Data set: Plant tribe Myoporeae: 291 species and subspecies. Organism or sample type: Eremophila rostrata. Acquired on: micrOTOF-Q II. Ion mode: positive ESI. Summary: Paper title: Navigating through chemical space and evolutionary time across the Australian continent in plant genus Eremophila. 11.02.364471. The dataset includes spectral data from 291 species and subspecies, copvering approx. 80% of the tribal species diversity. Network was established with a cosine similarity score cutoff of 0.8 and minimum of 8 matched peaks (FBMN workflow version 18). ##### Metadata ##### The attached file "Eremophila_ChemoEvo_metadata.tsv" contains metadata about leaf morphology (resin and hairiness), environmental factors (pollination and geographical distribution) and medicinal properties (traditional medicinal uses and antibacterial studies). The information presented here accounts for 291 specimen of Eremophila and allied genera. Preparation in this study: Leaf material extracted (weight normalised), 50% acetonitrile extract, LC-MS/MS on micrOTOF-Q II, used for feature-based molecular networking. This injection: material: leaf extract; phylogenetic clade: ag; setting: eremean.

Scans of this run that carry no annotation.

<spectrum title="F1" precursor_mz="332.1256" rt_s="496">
<mzs>97.0280 113.0605 121.0626 129.0082 149.0578 185.0362 197.0942 201.0675 203.0504 215.1068 243.1018 261.1097 297.0876 315.0963</mzs>
<intensities>1.00 0.14 0.17 0.17 0.25 0.14 0.16 0.30 0.14 0.27 0.14 0.23 0.24 0.21</intensities>
</spectrum>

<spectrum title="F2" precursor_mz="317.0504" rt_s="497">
<mzs>93.0689 95.0496 97.0277 105.0720 107.0485 111.0430 121.0655 129.0096 149.0586 197.0990 203.0449 215.1040 243.0991 302.0423</mzs>
<intensities>0.12 0.15 1.00 0.12 0.14 0.13 0.21 0.11 0.18 0.11 0.11 0.16 0.10 0.25</intensities>
</spectrum>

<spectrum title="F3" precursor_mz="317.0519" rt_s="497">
<mzs>93.0698 95.0471 97.0287 111.0436 113.0584 119.0858 121.0664 149.0585 187.1137 197.0937 203.0518 215.1087 302.0409 303.0452</mzs>
<intensities>0.19 0.27 1.00 0.17 0.17 0.13 0.16 0.16 0.13 0.19 0.18 0.29 0.54 0.13</intensities>
</spectrum>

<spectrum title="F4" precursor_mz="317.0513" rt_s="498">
<mzs>69.0344 93.0699 95.0514 95.0856 97.0291 105.0726 111.0428 119.0855 149.0595 169.1029 197.0929 215.1050 302.0424 303.0487</mzs>
<intensities>0.12 0.31 0.13 0.14 0.88 0.19 0.17 0.17 0.19 0.14 0.15 0.21 1.00 0.13</intensities>
</spectrum>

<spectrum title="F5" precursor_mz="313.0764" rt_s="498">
<mzs>69.0342 93.0725 95.0494 97.0286 105.0679 111.0403 119.0814 121.0651 131.0891 149.0572 187.1070 203.0482 213.0901 215.1083</mzs>
<intensities>0.08 0.09 0.15 1.00 0.11 0.18 0.08 0.15 0.08 0.16 0.11 0.12 0.12 0.16</intensities>
</spectrum>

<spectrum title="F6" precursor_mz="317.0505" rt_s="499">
<mzs>83.0479 97.0300 107.0479 121.0629 129.0112 137.0609 149.0542 185.0299 192.1102 203.0655 215.1104 288.0658 302.0432 303.0396</mzs>
<intensities>0.08 0.55 0.10 0.13 0.08 0.08 0.12 0.09 0.08 0.10 0.20 0.08 1.00 0.14</intensities>
</spectrum>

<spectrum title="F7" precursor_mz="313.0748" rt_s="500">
<mzs>81.0718 95.0503 97.0299 105.0690 111.0458 119.0851 121.0646 131.0878 147.0781 149.0626 159.1215 185.0951 215.1058 231.0973</mzs>
<intensities>0.13 0.19 1.00 0.14 0.12 0.15 0.14 0.12 0.15 0.14 0.12 0.16 0.17 0.12</intensities>
</spectrum>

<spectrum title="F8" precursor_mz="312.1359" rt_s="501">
<mzs>79.0517 81.0680 91.0537 95.0463 97.0280 105.0704 107.0861 111.0444 121.0675 131.0839 157.0983 159.0822 177.0906 213.0912</mzs>
<intensities>0.13 0.16 0.29 0.27 1.00 0.12 0.14 0.17 0.14 0.55 0.12 0.24 0.17 0.13</intensities>
</spectrum>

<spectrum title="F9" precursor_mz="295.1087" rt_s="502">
<mzs>79.0530 91.0594 95.0495 97.0286 105.0698 121.0651 123.0432 131.0836 133.1022 159.0805 213.0880 215.1080 233.1159 243.0966</mzs>
<intensities>0.15 0.18 0.18 1.00 0.28 0.15 0.19 0.67 0.21 0.28 0.13 0.14 0.38 0.18</intensities>
</spectrum>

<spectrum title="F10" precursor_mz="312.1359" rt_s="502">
<mzs>67.0553 79.0534 91.0535 93.0713 95.0499 97.0286 105.0699 109.0682 111.0459 131.0869 159.0791 161.0937 177.0908 295.1176</mzs>
<intensities>0.15 0.24 0.18 0.15 0.15 1.00 0.24 0.13 0.16 0.38 0.22 0.15 0.22 0.14</intensities>
</spectrum>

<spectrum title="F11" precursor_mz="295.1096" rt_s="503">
<mzs>69.0326 79.0527 91.0538 95.0475 97.0295 105.0695 111.0427 131.0844 133.0981 159.0814 177.0896 213.0932 215.0976 233.1176</mzs>
<intensities>0.18 0.34 0.26 0.15 1.00 0.30 0.20 0.84 0.16 0.31 0.16 0.15 0.13 0.16</intensities>
</spectrum>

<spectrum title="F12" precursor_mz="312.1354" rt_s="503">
<mzs>67.0548 69.0329 79.0550 93.0699 95.0499 97.0280 99.0430 105.0694 109.0662 131.0847 133.0981 159.0823 161.0986 177.0925</mzs>
<intensities>0.12 0.09 0.20 0.11 0.16 1.00 0.10 0.21 0.10 0.52 0.16 0.37 0.10 0.19</intensities>
</spectrum>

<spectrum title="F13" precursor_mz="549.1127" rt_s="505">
<mzs>85.0288 127.0364 145.0493 147.0217 159.0572 187.0310 231.0623 301.0699 302.0729 303.1740 330.0651 384.1671 412.1732 413.1802</mzs>
<intensities>0.11 0.24 0.10 0.05 0.06 0.07 0.08 1.00 0.13 0.07 0.06 0.05 0.44 0.12</intensities>
</spectrum>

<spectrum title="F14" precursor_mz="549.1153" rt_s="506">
<mzs>85.0401 109.0243 127.0404 128.0412 145.0528 159.0322 250.0918 301.0730 302.0797 385.1936 412.1763 413.1812 414.1843 547.3648</mzs>
<intensities>0.05 0.12 0.23 0.06 0.07 0.07 0.05 1.00 0.19 0.07 0.47 0.12 0.09 0.05</intensities>
</spectrum>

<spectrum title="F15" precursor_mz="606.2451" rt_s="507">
<mzs>95.0492 97.0301 141.0520 163.0371 295.1177 296.1196 297.1211 312.1426 313.1440</mzs>
<intensities>0.04 0.02 0.04 0.02 0.46 0.09 0.02 1.00 0.17</intensities>
</spectrum>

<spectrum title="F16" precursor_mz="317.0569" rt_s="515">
<mzs>67.0533 97.0293 109.0912 137.0211 146.0842 149.0569 177.0609 219.0667 245.0415 274.0486 302.0431 302.1865 303.0446 304.0341</mzs>
<intensities>0.03 0.04 0.03 0.03 0.03 0.05 0.05 0.04 0.03 0.05 1.00 0.03 0.31 0.08</intensities>
</spectrum>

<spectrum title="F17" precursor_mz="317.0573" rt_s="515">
<mzs>137.0201 274.0493 301.0294 302.0402 303.0448</mzs>
<intensities>0.02 0.06 0.07 1.00 0.17</intensities>
</spectrum>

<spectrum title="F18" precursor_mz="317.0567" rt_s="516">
<mzs>274.0460 301.0345 302.0413 303.0459 304.0459</mzs>
<intensities>0.03 0.05 1.00 0.20 0.02</intensities>
</spectrum>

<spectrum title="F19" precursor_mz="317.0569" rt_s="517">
<mzs>274.0477 301.0375 302.0420 303.0448 304.0505</mzs>
<intensities>0.04 0.04 1.00 0.16 0.02</intensities>
</spectrum>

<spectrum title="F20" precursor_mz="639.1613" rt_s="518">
<mzs>175.0443 207.0662 207.1600 208.0703 263.1445 313.0666 313.1590 314.0814 317.0666 317.1475 318.0723 433.1211 434.1097 621.1666</mzs>
<intensities>0.07 1.00 0.05 0.22 0.04 0.53 0.07 0.08 0.57 0.04 0.08 0.08 0.06 0.05</intensities>
</spectrum>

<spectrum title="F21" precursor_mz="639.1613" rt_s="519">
<mzs>175.0396 175.0683 207.0654 208.0706 209.0849 295.0602 313.0710 314.0692 317.0634 318.0724 379.0862 415.1034 433.1155 621.1531</mzs>
<intensities>0.06 0.03 1.00 0.12 0.03 0.04 0.48 0.05 0.36 0.08 0.03 0.03 0.08 0.03</intensities>
</spectrum>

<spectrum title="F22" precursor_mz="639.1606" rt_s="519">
<mzs>175.0396 207.0649 208.0699 283.0536 313.0706 314.0741 317.0656 318.0858 337.0820 415.0968 433.1134 434.1135 621.1475 639.1644</mzs>
<intensities>0.07 1.00 0.07 0.02 0.42 0.07 0.24 0.08 0.03 0.03 0.06 0.02 0.06 0.27</intensities>
</spectrum>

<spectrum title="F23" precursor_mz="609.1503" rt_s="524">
<mzs>145.0264 177.0558 178.0573 271.0567 271.1446 296.1121 313.0677 314.0656 337.0581 348.1612 415.1842 433.1199 591.1414 592.1530</mzs>
<intensities>0.11 1.00 0.13 0.08 0.03 0.05 0.41 0.08 0.04 0.04 0.05 0.08 0.06 0.05</intensities>
</spectrum>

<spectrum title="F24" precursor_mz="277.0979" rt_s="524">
<mzs>67.0537 69.0323 77.0363 81.0659 91.0535 93.0699 95.0471 97.0289 109.0639 119.0530 121.0682 123.0438 137.0623 141.0527</mzs>
<intensities>0.12 0.22 0.13 0.08 0.18 0.15 0.09 1.00 0.14 0.09 0.10 0.08 0.13 0.11</intensities>
</spectrum>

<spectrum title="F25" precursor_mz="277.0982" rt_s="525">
<mzs>67.0544 77.0374 79.0552 81.0687 91.0542 93.0718 95.0500 97.0284 98.0322 109.0652 119.0519 123.0421 141.0556 157.1004</mzs>
<intensities>0.13 0.16 0.20 0.11 0.14 0.14 0.13 1.00 0.10 0.23 0.10 0.11 0.17 0.10</intensities>
</spectrum>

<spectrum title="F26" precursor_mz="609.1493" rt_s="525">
<mzs>145.0269 177.0547 178.0575 295.0590 313.0695 314.0719 337.0690 415.1151 433.1141 591.1496</mzs>
<intensities>0.07 1.00 0.10 0.03 0.41 0.09 0.02 0.03 0.04 0.05</intensities>
</spectrum>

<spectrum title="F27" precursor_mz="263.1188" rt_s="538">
<mzs>91.0540 97.0283 105.0693 107.0855 111.0438 119.0851 123.0805 133.0640 135.0811 143.0846 147.0806 148.0860 171.1164 199.1100</mzs>
<intensities>0.27 0.45 0.82 0.40 0.26 0.76 0.29 0.35 0.27 0.29 1.00 0.21 0.38 0.53</intensities>
</spectrum>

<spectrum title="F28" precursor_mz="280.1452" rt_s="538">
<mzs>97.0290 105.0696 107.0860 111.0432 119.0858 133.0659 135.0813 147.0803 151.0747 171.1155 199.1113 217.1250 245.1156 263.1297</mzs>
<intensities>0.53 0.58 0.74 0.29 0.61 0.32 0.24 1.00 0.26 0.44 0.82 0.46 0.38 0.27</intensities>
</spectrum>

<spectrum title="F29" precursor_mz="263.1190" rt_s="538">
<mzs>91.0543 93.0699 97.0283 105.0695 107.0852 111.0439 119.0853 123.0808 133.0640 135.0798 143.0851 147.0800 171.1162 199.1117</mzs>
<intensities>0.24 0.21 0.46 0.71 0.36 0.30 0.68 0.23 0.27 0.28 0.26 1.00 0.34 0.47</intensities>
</spectrum>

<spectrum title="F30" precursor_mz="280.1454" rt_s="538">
<mzs>97.0281 105.0692 107.0857 111.0436 119.0859 133.0649 135.0792 147.0802 151.0755 171.1158 199.1102 217.1228 227.1074 245.1163</mzs>
<intensities>0.57 0.65 0.68 0.42 0.61 0.27 0.29 1.00 0.28 0.43 0.81 0.47 0.25 0.49</intensities>
</spectrum>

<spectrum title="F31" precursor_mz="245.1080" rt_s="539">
<mzs>79.0537 91.0537 97.0280 105.0700 107.0857 111.0434 119.0856 129.0668 133.0627 134.0759 135.0840 147.0802 148.0836 156.0937</mzs>
<intensities>0.26 0.19 0.14 1.00 0.14 0.25 0.27 0.17 0.30 0.12 0.15 0.60 0.13 0.15</intensities>
</spectrum>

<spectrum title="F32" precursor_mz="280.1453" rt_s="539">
<mzs>97.0282 105.0702 107.0857 111.0442 119.0847 135.0792 147.0803 151.0748 171.1155 199.1116 217.1222 227.1063 245.1175 263.1282</mzs>
<intensities>0.54 0.58 0.62 0.36 0.59 0.25 1.00 0.26 0.44 0.79 0.42 0.28 0.43 0.23</intensities>
</spectrum>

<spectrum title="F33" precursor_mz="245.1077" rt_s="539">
<mzs>79.0538 91.0540 105.0702 111.0431 119.0848 133.0648 135.0809 143.0834 147.0804 148.0835 156.0939 157.0978 171.1151 199.1081</mzs>
<intensities>0.34 0.28 1.00 0.31 0.22 0.38 0.17 0.23 0.60 0.18 0.20 0.12 0.14 0.13</intensities>
</spectrum>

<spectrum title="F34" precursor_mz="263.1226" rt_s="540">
<mzs>91.0543 93.0700 97.0283 105.0697 107.0853 111.0440 119.0853 123.0800 133.0648 135.0800 143.0856 147.0804 171.1167 199.1114</mzs>
<intensities>0.26 0.21 0.46 0.79 0.35 0.31 0.73 0.25 0.30 0.26 0.23 1.00 0.36 0.47</intensities>
</spectrum>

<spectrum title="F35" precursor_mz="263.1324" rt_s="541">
<mzs>91.0543 93.0697 97.0283 105.0698 107.0854 111.0441 119.0854 123.0802 133.0647 135.0801 143.0852 147.0802 171.1161 199.1113</mzs>
<intensities>0.27 0.21 0.47 0.74 0.35 0.30 0.70 0.25 0.29 0.24 0.24 1.00 0.36 0.47</intensities>
</spectrum>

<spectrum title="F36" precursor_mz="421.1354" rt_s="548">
<mzs>171.1157 199.1050 227.1047 228.1114 245.1198 261.0006 289.0779 290.0879 291.0905 292.0864 300.0905 335.0555 337.0572 339.0526</mzs>
<intensities>0.10 0.14 0.15 0.09 0.19 0.07 0.09 1.00 0.69 0.25 0.17 0.52 0.22 0.10</intensities>
</spectrum>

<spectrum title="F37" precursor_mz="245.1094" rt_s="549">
<mzs>79.0536 91.0548 105.0693 107.0835 111.0441 117.0678 119.0839 133.0641 135.0804 143.0876 147.0806 148.0852 156.0941 199.1133</mzs>
<intensities>0.17 0.31 1.00 0.19 0.31 0.15 0.29 0.55 0.21 0.16 0.68 0.16 0.14 0.17</intensities>
</spectrum>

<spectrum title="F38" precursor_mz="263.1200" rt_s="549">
<mzs>91.0542 93.0698 97.0283 105.0696 107.0852 111.0436 119.0853 123.0801 133.0646 135.0800 143.0849 147.0802 171.1161 199.1114</mzs>
<intensities>0.25 0.21 0.45 0.73 0.35 0.29 0.70 0.24 0.29 0.24 0.23 1.00 0.35 0.47</intensities>
</spectrum>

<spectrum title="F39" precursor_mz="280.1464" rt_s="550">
<mzs>97.0290 105.0696 107.0853 111.0440 119.0852 133.0649 135.0799 147.0802 171.1154 199.1107 217.1226 227.1062 245.1171 263.1271</mzs>
<intensities>0.52 0.63 0.82 0.49 0.69 0.39 0.32 1.00 0.62 0.89 0.54 0.28 0.49 0.28</intensities>
</spectrum>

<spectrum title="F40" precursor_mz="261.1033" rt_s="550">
<mzs>91.0541 93.0694 97.0283 105.0697 107.0853 111.0438 119.0851 123.0801 133.0648 135.0802 143.0853 147.0801 171.1162 199.1113</mzs>
<intensities>0.26 0.22 0.43 0.72 0.35 0.28 0.70 0.24 0.30 0.23 0.24 1.00 0.34 0.49</intensities>
</spectrum>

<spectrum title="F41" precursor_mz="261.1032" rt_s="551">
<mzs>91.0545 93.0697 97.0283 105.0697 107.0852 111.0437 119.0853 123.0803 133.0647 135.0800 143.0851 147.0803 171.1162 199.1117</mzs>
<intensities>0.25 0.21 0.44 0.76 0.35 0.29 0.73 0.24 0.30 0.24 0.25 1.00 0.37 0.50</intensities>
</spectrum>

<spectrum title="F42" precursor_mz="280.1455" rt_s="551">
<mzs>97.0285 105.0697 107.0856 111.0439 119.0850 123.0793 135.0802 147.0798 151.0741 171.1153 199.1114 217.1222 227.1068 245.1177</mzs>
<intensities>0.55 0.77 0.64 0.46 0.59 0.25 0.28 1.00 0.24 0.58 0.78 0.50 0.33 0.49</intensities>
</spectrum>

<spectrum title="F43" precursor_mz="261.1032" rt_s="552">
<mzs>91.0544 93.0699 97.0284 105.0695 107.0853 111.0439 119.0853 123.0802 133.0649 135.0801 143.0854 147.0800 171.1167 199.1113</mzs>
<intensities>0.25 0.19 0.44 0.73 0.34 0.28 0.68 0.23 0.28 0.24 0.23 1.00 0.36 0.47</intensities>
</spectrum>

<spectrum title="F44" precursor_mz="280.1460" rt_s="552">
<mzs>97.0287 105.0699 107.0850 111.0436 119.0853 133.0635 135.0802 147.0794 151.0740 171.1166 199.1111 217.1212 227.1051 245.1173</mzs>
<intensities>0.50 0.65 0.66 0.44 0.63 0.28 0.24 1.00 0.27 0.47 0.87 0.41 0.25 0.42</intensities>
</spectrum>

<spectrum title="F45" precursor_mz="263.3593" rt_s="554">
<mzs>91.0543 93.0697 97.0284 105.0696 107.0852 111.0434 119.0853 123.0802 133.0648 135.0801 143.0853 147.0802 171.1166 199.1113</mzs>
<intensities>0.26 0.20 0.43 0.73 0.37 0.30 0.70 0.24 0.29 0.24 0.23 1.00 0.37 0.44</intensities>
</spectrum>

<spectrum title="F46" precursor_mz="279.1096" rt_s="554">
<mzs>97.0280 105.0697 107.0853 111.0430 119.0853 133.0651 135.0798 147.0796 151.0749 171.1168 199.1109 217.1215 227.1071 245.1173</mzs>
<intensities>0.65 0.78 0.66 0.52 0.60 0.25 0.29 1.00 0.34 0.51 0.95 0.48 0.27 0.49</intensities>
</spectrum>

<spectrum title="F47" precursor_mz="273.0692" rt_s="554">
<mzs>119.0484 149.0235 153.0185 154.0208 199.0751 200.0798 227.0692 271.0598 273.0653</mzs>
<intensities>0.03 0.06 0.12 0.02 0.10 0.02 0.03 1.00 0.05</intensities>
</spectrum>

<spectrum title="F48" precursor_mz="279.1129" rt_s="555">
<mzs>97.0287 105.0700 107.0858 111.0445 119.0850 133.0649 135.0796 147.0804 151.0740 171.1161 199.1114 217.1223 227.1062 245.1164</mzs>
<intensities>0.42 0.68 0.53 0.39 0.58 0.27 0.25 1.00 0.31 0.47 0.76 0.47 0.22 0.51</intensities>
</spectrum>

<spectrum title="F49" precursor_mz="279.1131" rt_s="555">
<mzs>97.0284 105.0697 107.0847 111.0439 119.0855 133.0643 147.0807 151.0741 171.1164 199.1107 217.1223 227.1061 245.1183 263.1273</mzs>
<intensities>0.64 0.76 0.76 0.41 0.64 0.31 1.00 0.33 0.55 0.95 0.59 0.33 0.48 0.29</intensities>
</spectrum>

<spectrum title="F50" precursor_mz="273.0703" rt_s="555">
<mzs>103.0630 121.0241 149.0229 153.0187 154.0238 199.0751 200.0775 227.0697 271.0588</mzs>
<intensities>0.02 0.02 0.08 0.15 0.03 0.19 0.03 0.02 1.00</intensities>
</spectrum>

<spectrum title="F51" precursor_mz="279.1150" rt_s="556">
<mzs>97.0284 105.0696 107.0852 111.0445 119.0845 133.0651 135.0807 147.0799 151.0751 171.1165 199.1114 217.1219 227.1071 245.1176</mzs>
<intensities>0.46 0.62 0.61 0.35 0.60 0.23 0.26 1.00 0.25 0.43 0.76 0.45 0.29 0.39</intensities>
</spectrum>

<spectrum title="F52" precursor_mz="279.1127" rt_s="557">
<mzs>97.0283 105.0700 107.0856 111.0449 119.0856 133.0644 135.0790 147.0804 151.0740 171.1173 199.1117 217.1215 227.1063 245.1163</mzs>
<intensities>0.63 0.78 0.72 0.35 0.62 0.28 0.29 1.00 0.31 0.50 0.84 0.51 0.32 0.51</intensities>
</spectrum>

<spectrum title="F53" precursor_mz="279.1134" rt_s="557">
<mzs>97.0281 105.0689 107.0853 111.0438 119.0857 123.0795 133.0645 147.0808 151.0753 171.1161 199.1118 217.1218 227.1065 245.1179</mzs>
<intensities>0.52 0.69 0.77 0.44 0.67 0.25 0.32 1.00 0.26 0.45 0.86 0.58 0.28 0.38</intensities>
</spectrum>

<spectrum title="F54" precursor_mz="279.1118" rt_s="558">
<mzs>97.0288 105.0701 107.0853 111.0439 119.0849 123.0809 135.0811 147.0804 151.0752 171.1162 199.1104 217.1218 227.1064 245.1163</mzs>
<intensities>0.58 0.61 0.70 0.36 0.64 0.24 0.24 1.00 0.23 0.52 0.82 0.47 0.24 0.46</intensities>
</spectrum>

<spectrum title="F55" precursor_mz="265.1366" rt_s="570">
<mzs>91.0534 93.0698 97.0284 105.0697 107.0844 111.0441 119.0859 123.0794 135.0791 143.0866 147.0802 148.0861 171.1173 199.1133</mzs>
<intensities>0.31 0.34 0.63 1.00 0.46 0.32 0.98 0.31 0.41 0.34 1.00 0.33 0.45 0.46</intensities>
</spectrum>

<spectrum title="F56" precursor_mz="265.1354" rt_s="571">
<mzs>91.0549 93.0695 95.0851 97.0282 105.0691 107.0843 111.0440 119.0850 133.0642 135.0799 147.0800 148.0861 171.1159 199.1115</mzs>
<intensities>0.26 0.36 0.27 0.42 0.81 0.42 0.37 0.77 0.39 0.39 1.00 0.30 0.35 0.42</intensities>
</spectrum>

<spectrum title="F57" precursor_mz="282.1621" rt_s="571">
<mzs>97.0280 105.0694 107.0854 111.0445 119.0844 133.0650 135.0794 147.0785 151.0742 157.1007 171.1150 199.1127 217.1239 245.1137</mzs>
<intensities>0.58 1.00 0.79 0.49 0.75 0.37 0.44 0.80 0.52 0.41 0.54 0.97 0.62 0.68</intensities>
</spectrum>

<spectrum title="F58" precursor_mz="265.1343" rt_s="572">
<mzs>91.0536 93.0699 95.0863 97.0280 105.0695 107.0850 111.0437 119.0854 123.0820 133.0640 135.0800 147.0803 171.1174 199.1125</mzs>
<intensities>0.37 0.32 0.38 0.57 0.93 0.51 0.40 0.85 0.34 0.41 0.41 1.00 0.32 0.48</intensities>
</spectrum>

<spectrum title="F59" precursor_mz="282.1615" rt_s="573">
<mzs>97.0280 105.0711 107.0863 111.0422 119.0855 123.0802 135.0785 145.1003 147.0794 151.0756 171.1180 199.1120 201.1264 245.1166</mzs>
<intensities>0.59 0.66 0.68 0.66 0.91 0.42 0.46 0.44 1.00 0.57 0.46 0.50 0.75 0.44</intensities>
</spectrum>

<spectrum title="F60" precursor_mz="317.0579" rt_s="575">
<mzs>151.0381 153.0178 174.1382 179.0884 197.1087 229.1036 285.0328 286.0354 302.0399 303.0610</mzs>
<intensities>0.12 0.20 0.12 0.15 0.12 0.11 0.35 0.12 1.00 0.25</intensities>
</spectrum>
